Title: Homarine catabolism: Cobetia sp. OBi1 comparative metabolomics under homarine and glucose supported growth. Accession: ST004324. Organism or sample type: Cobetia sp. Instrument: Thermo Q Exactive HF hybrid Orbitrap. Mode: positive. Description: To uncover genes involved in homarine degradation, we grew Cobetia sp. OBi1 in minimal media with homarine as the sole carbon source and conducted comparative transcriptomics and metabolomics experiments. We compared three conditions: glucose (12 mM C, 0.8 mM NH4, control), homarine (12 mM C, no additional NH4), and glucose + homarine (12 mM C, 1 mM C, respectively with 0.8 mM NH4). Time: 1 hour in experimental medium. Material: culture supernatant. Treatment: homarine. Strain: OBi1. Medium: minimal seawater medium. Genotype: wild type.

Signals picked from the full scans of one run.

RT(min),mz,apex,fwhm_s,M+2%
14.96,160.023,2.6e4,43,-
14.96,101.985,1.9e4,97,-
15.00,300.977,2.4e4,26,-
15.00,536.166,2.3e4,78,-
15.00,187.123,1.9e4,22,-
15.01,100.076,2.1e5,7,-
15.01,151.087,2.1e4,44,-
15.01,149.060,2.0e4,86,-
15.04,304.992,3.9e4,92,-
15.04,61.068,2.3e4,100,-
15.06,94.546,4.3e4,9,-
15.06,449.338,2.2e4,24,-
15.10,130.159,2.0e5,69,-
15.10,135.077,1.9e4,20,-
15.12,95.050,8.4e4,13,-
15.12,119.040,4.6e4,48,-
15.14,183.161,1.9e4,119,-
15.21,124.087,2.0e5,12,-
15.21,165.991,2.7e4,28,-
15.23,95.050,8.1e4,7,-
15.31,102.092,1.2e5,5,-
15.32,94.546,4.8e4,19,-
15.32,228.106,2.0e4,8,-
15.37,255.101,1.9e4,67,-
15.37,187.123,1.9e4,6,-
15.38,138.066,2.1e4,42,-
15.40,167.107,2.2e4,66,-
15.40,170.118,1.9e4,152,-
15.45,94.547,2.9e4,8,-
15.46,94.546,5.5e4,10,-
15.46,76.076,4.9e4,34,-
15.49,360.146,2.2e4,18,-
15.52,124.076,2.1e4,79,-
15.54,95.050,9.3e4,15,-
15.54,101.026,2.6e4,75,-
15.56,84.012,4.8e4,130,-
15.56,240.999,1.9e4,21,-
15.59,128.107,2.1e4,24,-
15.60,101.116,5.3e4,55,-
15.62,164.137,2.3e4,212,-
